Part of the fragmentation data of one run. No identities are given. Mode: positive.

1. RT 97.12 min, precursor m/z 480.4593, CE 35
462.334:999
463.326:633
418.447:308
392.361:257
393.268:211
419.320:206
325.304:174
420.760:169
386.820:157
211.183:132
280.962:128
435.953:112
168.908:111
422.185:105
423.369:104
198.171:103
297.023:99
213.018:98

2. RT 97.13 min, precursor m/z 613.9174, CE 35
595.478:999
596.649:746
553.379:536
309.073:376
426.201:264
366.336:256
555.317:235
577.232:196
323.209:191
305.052:171
427.517:170
325.173:167
381.156:159
337.111:150
525.227:146
424.775:144
481.338:139
389.686:134

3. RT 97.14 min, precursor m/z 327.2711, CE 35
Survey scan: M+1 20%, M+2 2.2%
311.212:999
252.892:217
255.170:197
251.073:81
183.057:73
137.031:72
249.202:68
197.101:57
181.022:51
108.947:49
239.104:46
293.306:42
268.999:40
165.057:34
282.954:34
240.967:33

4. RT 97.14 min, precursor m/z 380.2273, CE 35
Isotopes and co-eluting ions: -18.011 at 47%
362.359:999
145.058:344
345.184:261
349.178:239
322.276:233
334.298:138
291.957:137
320.881:124
238.070:117
291.113:116
363.268:108
276.203:83
306.259:79
137.174:79
183.176:79
215.184:75
351.196:74
151.095:71

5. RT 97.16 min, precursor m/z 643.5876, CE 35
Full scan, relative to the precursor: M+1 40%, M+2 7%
625.494:999
626.427:800
300.357:583
511.191:583
527.462:567
555.009:559
607.273:483
455.416:426
565.167:404
585.252:402
597.389:381
423.428:354
283.106:335
583.279:323
399.427:315
443.111:306
525.475:305
521.612:288

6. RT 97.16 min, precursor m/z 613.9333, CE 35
595.769:999
594.971:794
596.661:402
283.124:372
577.319:355
439.148:331
500.875:327
553.460:319
353.027:305
560.461:291
423.354:276
425.277:260
239.198:246
480.089:230
539.629:228
556.387:222
289.234:222
443.261:217

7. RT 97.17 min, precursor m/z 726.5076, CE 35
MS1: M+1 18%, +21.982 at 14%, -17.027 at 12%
597.479:999
709.013:455
708.259:442
695.430:139
612.488:125
323.165:109
526.533:100
666.481:96
462.466:95
589.804:91
357.375:88
563.539:86
368.098:82
367.437:75
668.250:73
638.345:72
652.458:71
654.114:69

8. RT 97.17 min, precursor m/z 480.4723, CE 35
463.394:999
462.329:634
444.332:528
420.391:291
406.351:280
423.352:241
418.381:210
393.101:191
365.264:170
417.151:168
392.210:158
281.815:158
348.169:154
435.295:153
391.113:142
445.024:130
421.973:125
379.195:118

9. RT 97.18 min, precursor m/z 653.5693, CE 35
635.477:999
383.223:291
421.320:223
535.006:208
593.620:173
523.165:161
567.089:154
425.256:149
409.297:137
363.420:128
389.240:124
355.271:124
435.468:121
539.205:116
387.223:114
453.542:113
371.295:110
467.390:107

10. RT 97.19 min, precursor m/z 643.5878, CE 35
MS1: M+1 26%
625.408:999
253.117:564
583.424:476
377.219:421
513.279:417
457.524:405
555.341:398
511.376:336
341.341:335
626.345:308
557.249:276
615.375:273
607.775:264
391.261:254
512.110:251
279.250:251
251.270:212
572.153:212

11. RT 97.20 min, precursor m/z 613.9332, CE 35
595.296:999
596.178:570
597.447:315
483.405:280
553.517:239
295.185:221
465.354:191
555.392:171
585.925:147
395.256:144
309.157:143
475.077:142
481.282:137
381.120:133
511.174:123
399.203:114
525.396:109
408.303:104

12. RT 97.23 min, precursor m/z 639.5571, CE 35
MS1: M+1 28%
621.398:999
389.302:501
604.144:422
611.515:274
579.219:244
451.401:198
387.186:175
622.538:167
364.977:159
371.375:154
507.425:150
353.203:137
551.394:132
409.009:127
565.399:125
369.290:123
598.369:117
495.492:117

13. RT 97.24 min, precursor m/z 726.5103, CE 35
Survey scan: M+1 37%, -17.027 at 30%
597.545:999
709.398:460
708.240:246
691.352:220
693.887:186
538.566:160
695.057:160
670.374:152
676.999:146
553.114:133
378.294:132
668.305:129
348.219:121
219.136:114
647.553:113
411.728:112
680.405:109
568.732:107

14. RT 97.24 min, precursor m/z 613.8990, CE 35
595.300:999
425.240:350
577.964:340
596.234:276
555.328:271
325.326:250
399.354:217
597.340:216
314.198:208
366.069:206
277.010:193
469.371:187
409.277:182
367.420:179
368.142:175
307.006:173
397.257:170
539.236:163

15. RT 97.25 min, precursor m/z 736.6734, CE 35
719.414:999
718.336:563
648.416:489
700.626:392
678.393:329
683.185:327
676.646:319
474.766:318
606.132:287
507.559:264
421.960:253
675.734:239
670.467:233
478.522:224
464.289:212
424.084:209
548.701:207
516.251:205

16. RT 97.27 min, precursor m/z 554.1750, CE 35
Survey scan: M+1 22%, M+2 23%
535.275:999
536.388:406
379.417:333
537.399:316
361.397:289
435.096:278
466.437:225
363.202:214
519.036:179
438.390:174
479.333:167
494.482:154
505.066:152
408.334:138
508.312:134
365.372:132
310.261:127
370.977:124

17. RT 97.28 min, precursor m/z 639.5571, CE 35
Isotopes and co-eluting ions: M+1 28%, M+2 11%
621.435:999
389.266:655
406.889:391
369.328:320
579.443:271
387.207:225
395.254:210
622.403:193
405.156:192
425.108:192
565.371:177
371.126:172
477.311:159
453.393:152
581.237:152
611.606:146
603.341:138
422.680:135

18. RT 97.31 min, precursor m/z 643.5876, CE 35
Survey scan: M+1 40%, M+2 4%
626.642:999
391.372:591
459.251:576
627.471:498
457.391:303
609.048:217
600.367:196
429.254:187
584.558:169
371.322:147
543.325:133
599.398:128
612.445:126
285.133:123
421.979:122
456.553:112
320.952:106
427.219:104

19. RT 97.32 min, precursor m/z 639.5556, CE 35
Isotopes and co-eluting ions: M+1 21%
621.551:999
389.299:686
406.989:443
611.452:380
579.653:347
387.267:273
311.357:268
595.628:179
351.309:165
603.484:154
466.994:151
563.257:140
344.990:131
409.465:127
371.286:120
307.218:111
381.387:110
565.282:110

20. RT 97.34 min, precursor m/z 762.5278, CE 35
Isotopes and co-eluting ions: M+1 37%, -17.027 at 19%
744.641:999
701.817:584
495.388:512
608.407:483
688.280:471
452.483:401
704.633:396
726.947:378
591.771:364
624.514:339
444.465:336
716.377:319
662.437:314
558.853:312
483.747:296
691.117:285
702.627:269
513.370:253

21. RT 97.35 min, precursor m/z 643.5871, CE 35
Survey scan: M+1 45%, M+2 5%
391.333:999
626.542:971
459.181:928
609.238:701
627.338:571
282.093:305
595.361:298
439.404:290
203.125:264
392.793:256
381.355:239
431.169:223
495.487:217
521.576:217
254.318:213
371.414:212
457.519:208
337.109:208

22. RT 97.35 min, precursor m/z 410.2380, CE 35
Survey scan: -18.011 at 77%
392.319:999
391.403:497
351.256:257
352.291:194
350.149:150
294.246:142
207.045:103
291.692:89
364.772:83
335.268:83
404.910:74
381.328:71
152.136:62
333.729:61
379.158:60
154.091:57
373.439:54
349.303:49

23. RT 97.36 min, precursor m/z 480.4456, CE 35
462.254:999
423.509:339
434.443:310
366.368:247
420.228:245
463.265:200
147.142:190
444.346:138
227.156:135
421.367:132
406.045:124
152.009:118
436.477:117
390.372:115
448.778:112
331.210:110
437.269:109
269.121:107

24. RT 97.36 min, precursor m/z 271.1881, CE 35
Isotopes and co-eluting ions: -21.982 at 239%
253.225:999
211.230:487
225.067:300
235.134:293
169.040:249
215.122:235
230.091:167
209.000:155
254.258:146
113.062:141
141.054:119
201.253:107
158.909:104
122.930:100
256.118:97
185.180:85
239.017:77
201.887:76

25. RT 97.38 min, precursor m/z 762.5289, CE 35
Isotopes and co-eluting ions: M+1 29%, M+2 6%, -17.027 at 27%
702.260:999
744.580:939
743.874:416
603.936:352
560.652:352
704.411:327
708.833:302
590.699:239
478.984:234
699.523:233
745.409:232
639.072:220
490.472:215
514.972:209
606.904:207
551.002:207
270.336:201
422.345:188

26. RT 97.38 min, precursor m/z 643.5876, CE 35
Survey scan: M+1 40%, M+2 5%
459.257:999
608.776:911
626.553:750
391.466:731
627.392:648
556.629:485
355.106:354
445.236:277
457.220:261
409.271:230
557.697:222
595.079:170
365.311:166
392.179:164
571.331:143
353.149:141
437.450:137
591.302:135

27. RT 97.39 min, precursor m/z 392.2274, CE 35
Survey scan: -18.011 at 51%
373.985:999
374.977:773
150.090:498
148.983:450
356.966:404
332.179:278
303.050:200
304.176:161
179.188:145
361.206:126
320.006:119
168.898:119
333.323:105
207.066:101
166.056:96
232.271:75
237.999:75
317.075:75

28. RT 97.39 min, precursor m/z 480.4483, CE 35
463.403:999
462.342:890
420.219:788
364.401:314
436.368:311
444.375:292
406.438:286
445.057:217
223.195:206
421.475:202
393.324:181
309.273:181
336.218:174
429.236:169
434.744:149
401.233:146
408.314:141
392.485:140

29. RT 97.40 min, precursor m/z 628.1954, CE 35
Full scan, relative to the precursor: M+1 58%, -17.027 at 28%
609.379:999
610.169:863
611.095:760
539.287:569
593.433:438
567.538:431
582.188:300
457.297:286
355.138:270
498.340:237
607.149:227
440.369:226
595.367:210
345.048:208
482.684:204
409.180:201
574.882:180
479.768:175

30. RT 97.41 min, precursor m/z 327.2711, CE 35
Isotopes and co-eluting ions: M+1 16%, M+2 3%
310.128:999
250.257:84
228.127:61
292.347:54
297.176:45
249.103:42
311.193:41
214.119:40
143.039:34

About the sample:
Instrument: LTQ-FT (Thermo Fisher Scientific)
Sample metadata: blank injection
Title: LC-MS analysis of parsley
